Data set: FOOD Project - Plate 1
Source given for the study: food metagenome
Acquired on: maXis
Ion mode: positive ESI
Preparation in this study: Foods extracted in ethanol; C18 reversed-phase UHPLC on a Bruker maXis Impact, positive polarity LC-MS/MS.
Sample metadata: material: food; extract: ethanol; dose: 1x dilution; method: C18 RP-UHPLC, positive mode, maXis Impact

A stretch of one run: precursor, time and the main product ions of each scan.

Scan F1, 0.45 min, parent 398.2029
other peaks, below 25%: m/z 87.100	115.075	133.105	134.045	144.102
main peaks, above 25% of base peak: m/z 86.097	132.102	133.061

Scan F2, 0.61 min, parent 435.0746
other peaks, below 25%: m/z 121.084	131.051	149.060	167.091	230.037	231.084
main peaks, above 25% of base peak: m/z 120.081	166.086	229.032

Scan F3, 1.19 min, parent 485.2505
other peaks, below 25%: m/z 146.061	147.046	159.091	189.074	205.097	206.102	267.042	322.202	323.207
main peaks, above 25% of base peak: m/z 188.071	304.192

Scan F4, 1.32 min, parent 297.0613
other peaks, below 25%: m/z 105.034	105.070	120.045	134.068	137.065	284.186
main peaks, above 25% of base peak: m/z 133.065	136.062

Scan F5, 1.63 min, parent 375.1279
other peaks, below 25%: m/z 93.070	119.050	120.052	128.043	137.059	148.049	151.040	151.076	215.086	218.038	375.125
main peaks, above 25% of base peak: m/z 127.039	147.044

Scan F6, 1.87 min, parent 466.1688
other peaks, below 25%: m/z 140.043	147.045	266.174	284.187	285.191	305.136	464.248
main peaks, above 25% of base peak: m/z 139.039

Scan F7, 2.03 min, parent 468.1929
other peaks, below 25%: m/z 147.045	287.127	306.140	468.195
main peaks, above 25% of base peak: m/z 305.137

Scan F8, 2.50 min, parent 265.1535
other peaks, below 25%: m/z 117.035	146.033	149.061	178.060
main peaks, above 25% of base peak: m/z 145.029	177.055

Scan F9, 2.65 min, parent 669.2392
other peaks, below 25%: m/z 147.045	187.037	202.072	329.181	343.076	344.143	350.095	622.029
main peaks, above 25% of base peak: m/z 165.055	181.085	185.042	328.177	343.139	349.090

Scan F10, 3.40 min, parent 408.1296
other peaks, below 25%: m/z 121.047	209.082
main peaks, above 25% of base peak: m/z 120.045	127.040	167.071

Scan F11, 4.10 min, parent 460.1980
other peaks, below 25%: m/z 145.106	298.060	299.054	460.199
main peaks, above 25% of base peak: m/z 144.103	297.057

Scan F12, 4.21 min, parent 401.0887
other peaks, below 25%: m/z 95.049	106.038	109.102	133.051	135.119	218.081	220.134	238.181	264.161	266.180	282.173	312.216	328.211	339.201	352.250	356.207	384.238
main peaks, above 25% of base peak: m/z 105.034	155.143	338.199

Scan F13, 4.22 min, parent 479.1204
other peaks, below 25%: m/z 97.029	99.044	105.034	109.029	119.049	127.039	129.020	139.005	148.048	157.014	165.055	189.090	202.024	215.034	231.031	269.082	288.096	315.087	395.100	477.268
main peaks, above 25% of base peak: m/z 147.045	201.019	203.035	287.091

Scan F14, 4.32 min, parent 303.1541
other peaks, below 25%: m/z 86.096	186.085	191.077	193.135	194.115	197.078	198.068	199.080	200.083	203.035	203.096	206.081	207.072	207.109	212.101	213.107	217.086	218.103	221.106	226.097	227.106	240.130	250.106	256.104	266.117	274.150	279.144	285.145	288.150	289.157	295.152
main peaks, above 25% of base peak: m/z 265.110	294.149	303.154

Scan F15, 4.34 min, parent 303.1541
other peaks, below 25%: m/z 86.097	177.083	186.085	191.077	192.084	194.120	197.076	198.067	206.084	207.072	212.103	218.102	220.098	226.098	227.110	231.111	240.118	250.103	256.104	266.112	274.154	279.141	280.151	285.143	288.149	289.154	295.152
main peaks, above 25% of base peak: m/z 265.110	294.149	303.154

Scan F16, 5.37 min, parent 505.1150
other peaks, below 25%: m/z 77.042	95.049	106.038	144.101	165.094	240.174	272.058	273.060	274.071
main peaks, above 25% of base peak: m/z 105.034

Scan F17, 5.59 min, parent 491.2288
other peaks, below 25%: m/z 135.118	203.106	221.121	271.114	287.078	478.153
main peaks, above 25% of base peak: m/z 258.077	286.072

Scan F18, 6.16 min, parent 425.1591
other peaks, below 25%: m/z 81.033	109.059	140.080	203.028	219.017	241.007	258.013	318.283	341.135	358.100	388.323	425.159
main peaks, above 25% of base peak: m/z 110.070	238.996	240.002	257.006	356.089	357.097

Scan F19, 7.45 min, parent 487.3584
other peaks, below 25%: m/z 89.057	95.087	148.998	201.021	217.014	219.029	231.027	285.076	318.170	337.274	444.279	445.292	485.264	485.354
main peaks, above 25% of base peak: m/z 487.362

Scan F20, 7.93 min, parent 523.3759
other peaks, below 25%: m/z 124.082	135.081	144.077	149.096	184.074	290.261	334.284	363.177	452.251	495.260	496.264
main peaks, above 25% of base peak: m/z 85.099	89.058	121.066	133.086	165.094	177.113	209.123	289.255	333.278	407.208	451.230

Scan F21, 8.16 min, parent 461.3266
other peaks, below 25%: m/z 165.091	293.136	333.168	337.275	458.355	459.314	459.366
main peaks, above 25% of base peak: m/z 461.326

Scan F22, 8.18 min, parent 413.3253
other peaks, below 25%: m/z 121.065	177.027
main peaks, above 25% of base peak: m/z 413.327

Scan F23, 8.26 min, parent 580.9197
main peaks, above 25% of base peak: m/z 117.091	157.124	175.133	186.126	237.001	258.978	271.060	313.199	331.211	365.106	389.252	447.295	505.339	563.380

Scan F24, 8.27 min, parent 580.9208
main peaks, above 25% of base peak: m/z 117.092	132.989	157.123	175.133	203.052	233.183	236.998	255.158	271.064	331.204	365.106	389.253	447.291	505.344	563.379	579.360

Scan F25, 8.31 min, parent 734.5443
other peaks, below 25%: m/z 133.086	177.115	185.078	303.268	347.295	717.512	718.522	734.551
main peaks, above 25% of base peak: m/z 184.075

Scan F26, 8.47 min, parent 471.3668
other peaks, below 25%: m/z 471.290
main peaks, above 25% of base peak: m/z 471.369

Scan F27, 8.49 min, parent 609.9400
other peaks, below 25%: m/z 115.078	233.176	301.072	371.243	505.296
main peaks, above 25% of base peak: m/z 117.093	175.134	303.087	389.250	447.292	505.344	563.375	607.417	608.420

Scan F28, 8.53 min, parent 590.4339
other peaks, below 25%: m/z 460.230	461.231	505.230	565.286
main peaks, above 25% of base peak: m/z 533.256	534.261

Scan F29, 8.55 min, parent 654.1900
other peaks, below 25%: m/z 494.153	495.164	496.155	521.141	522.136	523.143	597.176	654.190
main peaks, above 25% of base peak: m/z 520.131	594.170	595.174	596.171

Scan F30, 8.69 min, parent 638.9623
other peaks, below 25%: m/z 117.092	331.213	389.255	447.296	475.205	505.337	547.268	548.277	577.278	607.286	608.294	635.217	637.427
main peaks, above 25% of base peak: m/z 575.270	576.274	635.290	636.294	637.299
